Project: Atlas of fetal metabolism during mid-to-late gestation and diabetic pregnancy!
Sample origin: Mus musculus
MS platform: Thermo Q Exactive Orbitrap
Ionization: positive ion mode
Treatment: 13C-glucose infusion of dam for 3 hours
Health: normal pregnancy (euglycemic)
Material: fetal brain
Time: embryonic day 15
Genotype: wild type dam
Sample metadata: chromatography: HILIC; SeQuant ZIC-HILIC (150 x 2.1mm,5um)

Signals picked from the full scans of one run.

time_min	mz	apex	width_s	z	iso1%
13.31	100.040	4.8e3	156	-	-
13.31	196.118	4.2e3	60	-	-
13.36	223.954	1.8e4	208	-	-
13.36	220.925	1.6e4	158	-	-
13.36	313.000	1.1e4	183	-	-
13.36	161.128	6.1e3	42	-	-
13.36	118.091	4.3e3	92	-	-
13.43	115.087	4.4e3	32	-	-
13.49	212.131	2.1e4	25	-	-
13.49	257.149	1.5e4	74	-	-
13.49	284.988	6.5e3	176	-	-
13.49	128.082	4.4e3	39	-	-
13.55	710.077	9.0e3	67	-	-
13.60	166.097	6.8e3	208	-	-
13.60	142.052	6.5e3	201	-	-
13.66	170.129	4.7e3	21	-	-
13.66	220.177	3.6e3	46	-	-
13.73	261.120	2.8e4	222	-	-
13.73	203.053	8.3e3	202	-	-
13.73	274.176	4.5e3	50	-	-
13.78	306.851	8.6e3	25	-	-
13.78	303.902	5.8e3	22	-	-
13.78	269.010	4.5e3	32	-	-
13.78	452.880	4.3e3	35	-	-
13.78	250.180	4.1e3	110	-	-
13.84	257.932	2.0e5	25	-	-
13.84	274.959	6.3e4	29	-	-
13.84	262.888	5.9e4	29	-	-
13.84	279.914	3.3e4	25	-	-
13.84	284.870	2.7e4	29	-	-
13.84	360.905	8.2e3	21	-	-
13.84	320.928	8.0e3	29	-	-
13.84	325.895	7.5e3	18	-	-
13.84	344.928	7.0e3	21	-	-
13.84	366.910	6.9e3	29	-	-
13.84	300.843	5.8e3	14	-	-
13.84	469.020	5.2e3	18	-	-
13.84	117.139	5.2e3	113	-	-
13.84	232.118	4.3e3	153	-	-
13.84	384.220	3.7e3	39	-	-
13.96	212.117	1.2e4	43	-	-
13.96	274.931	5.0e3	103	-	-
13.96	138.066	4.4e3	171	-	-
13.96	288.253	4.2e3	25	-	-
13.96	286.201	4.1e3	160	-	-
14.02	169.086	4.5e3	107	-	-
14.02	143.070	3.9e3	46	-	-
14.08	337.898	1.1e5	29	-	-
14.08	212.125	2.5e4	25	-	-
14.08	400.895	1.5e4	25	-	-
14.08	416.872	5.0e3	22	-	-
14.08	135.080	4.4e3	75	-	-
14.14	354.925	8.8e4	29	-	-
14.14	359.880	2.9e4	29	-	-
14.14	342.854	2.8e4	29	-	-
14.14	364.835	2.2e4	32	-	-
14.14	405.850	9.8e3	25	-	-
14.14	386.817	8.0e3	18	-	-
14.14	104.060	6.7e3	107	-	-
14.14	710.220	5.9e3	89	-	-
14.14	342.201	5.7e3	121	-	-
14.14	171.089	5.6e3	100	-	-
14.14	83.061	4.5e3	21	-	-
14.20	104.043	5.6e3	39	-	-
14.20	118.083	3.9e3	28	-	-
14.25	143.048	8.9e3	226	-	-
14.25	225.123	4.8e3	100	-	-
14.32	118.101	5.7e3	25	-	-
14.32	274.273	3.6e3	46	-	-
14.38	331.943	4.6e3	64	-	-
14.38	290.905	4.4e3	75	-	-
14.38	354.284	3.9e3	18	-	-
14.44	193.095	4.6e4	198	-	-
14.44	188.958	6.1e3	177	-	-
14.44	173.136	5.6e3	160	-	-
14.44	103.087	5.0e3	153	-	-
14.44	299.305	4.2e3	39	-	-
14.49	621.444	6.8e3	64	-	-
14.49	187.108	4.9e3	96	-	-
14.49	246.242	4.1e3	60	-	-
14.49	236.112	3.9e3	43	-	-
14.55	212.174	5.0e4	14	-	-
14.55	212.072	8.4e3	50	-	-
14.55	118.100	7.6e3	117	-	-
14.55	352.971	4.7e3	78	-	-
14.55	313.954	4.5e3	89	-	-
14.55	153.051	4.4e3	89	-	-
14.55	400.885	3.9e3	29	-	-
14.55	545.998	3.8e3	50	-	-
14.62	212.128	5.9e4	124	1	7
14.62	370.981	1.1e4	152	-	-
14.62	290.034	1.1e4	205	-	-
14.62	417.864	7.8e3	22	-	-
14.62	118.121	7.6e3	32	-	-
14.62	104.082	7.5e3	117	-	-
14.62	453.902	6.4e3	121	-	-
14.62	462.145	5.0e3	114	-	-
14.62	118.082	4.6e3	191	-	-
14.62	200.201	4.2e3	36	-	-
14.62	220.177	4.2e3	43	-	-
14.62	144.138	4.1e3	82	-	-
14.62	185.154	3.9e3	32	-	-
14.67	141.051	5.6e4	235	-	-
14.67	434.891	1.8e4	25	-	-
14.67	497.887	9.2e3	18	-	-
14.67	277.094	7.9e3	184	-	-
14.67	104.100	7.1e3	32	-	-
14.67	171.172	6.8e3	131	-	-
14.67	439.847	5.8e3	18	-	-
14.67	454.869	5.5e3	110	-	-
14.67	199.014	4.2e3	135	-	-
14.73	226.180	4.6e3	86	-	-
14.79	212.063	4.9e4	68	-	-
14.79	437.924	8.2e3	139	-	-
14.79	118.073	6.7e3	92	-	-
14.79	325.960	5.7e3	135	-	-
14.79	118.091	4.5e3	39	-	-
14.85	373.944	1.1e4	132	-	-
14.85	212.120	6.7e3	46	-	-
14.85	284.294	3.8e3	50	-	-
14.91	212.177	6.2e4	120	-	-
14.91	223.986	9.5e3	198	-	-
14.91	311.944	6.0e3	124	-	-
14.91	257.967	5.9e3	131	-	-
14.91	419.914	5.3e3	107	-	-
14.91	375.925	4.3e3	25	-	-
14.91	170.093	3.7e3	28	-	-
14.97	267.976	6.0e3	173	-	-
14.97	164.128	3.9e3	78	-	-
14.97	213.064	3.7e3	28	-	-
15.03	212.012	4.8e4	50	-	-
15.03	196.039	4.7e3	75	-	-
15.09	212.086	3.6e4	134	-	-
15.09	239.964	1.3e4	201	-	-
15.09	256.983	7.7e3	194	-	-
15.09	221.023	5.6e3	167	-	-
15.09	281.970	4.0e3	18	-	-
15.15	375.936	1.5e4	194	-	-
15.15	195.974	9.8e3	201	-	-
15.15	245.019	6.1e3	114	-	-
15.15	203.993	5.6e3	99	-	-
15.15	260.997	5.1e3	106	-	-
15.15	545.998	5.0e3	46	-	-
15.15	223.980	4.6e3	99	-	-
15.15	239.149	4.2e3	78	-	-
15.15	253.966	3.7e3	35	-	-
15.21	250.994	2.7e4	163	-	-
15.21	351.937	2.5e4	149	-	-
15.21	346.981	2.0e4	160	-	-
15.21	212.135	1.1e4	60	-	-
15.21	233.967	1.1e4	156	-	-
15.21	304.936	7.7e3	198	-	-
15.21	216.048	6.6e3	139	-	-
15.21	275.977	5.3e3	142	-	-
15.21	144.043	5.3e3	110	-	-
15.21	212.985	4.2e3	42	-	-
15.21	194.098	4.2e3	89	-	-
15.21	235.977	4.1e3	32	-	-
15.21	213.015	3.9e3	49	-	-
15.21	179.990	3.9e3	35	-	-
15.27	197.017	5.4e4	171	-	-
15.27	274.993	2.1e4	160	-	-
15.27	251.978	1.6e4	163	-	-
15.27	96.958	1.4e4	222	-	-
15.27	403.937	8.0e3	166	-	-
15.32	284.196	2.0e4	142	-	-
15.32	378.900	1.3e4	167	-	-
15.32	274.943	1.2e4	135	-	-
15.32	277.957	9.2e3	156	-	-
15.32	269.004	8.7e3	124	-	-
15.32	337.940	5.8e3	117	-	-
15.32	294.025	5.3e3	124	-	-
15.32	289.958	4.0e3	78	-	-
15.32	206.139	3.8e3	46	-	-
15.38	156.003	4.7e3	67	-	-
15.44	257.153	4.0e4	103	-	-
15.44	198.001	2.8e4	198	-	-
15.44	452.880	7.5e3	124	-	-
15.44	240.048	6.5e3	171	-	-
15.50	199.996	1.4e4	124	-	-
15.50	174.001	1.2e4	156	-	-
15.50	247.982	1.1e4	135	-	-
15.50	237.001	5.1e3	110	-	-
15.50	199.980	4.8e3	99	-	-
15.50	112.051	4.7e3	60	-	-
15.50	166.050	4.3e3	32	-	-
15.50	156.990	4.1e3	46	-	-
15.50	180.003	3.7e3	42	-	-
15.50	143.011	3.4e3	35	-	-
15.56	202.068	1.6e4	198	-	-
15.56	300.922	8.7e3	131	-	-
15.56	261.945	8.6e3	128	-	-
15.56	136.946	6.9e3	195	-	-
15.56	219.989	5.4e3	177	-	-
15.56	354.035	4.7e3	96	-	-
15.56	112.076	4.7e3	181	-	-
15.56	195.005	4.4e3	92	-	-
15.62	173.017	1.3e4	138	-	-
15.62	437.898	5.6e3	96	-	-
15.62	536.862	4.9e3	43	-	-
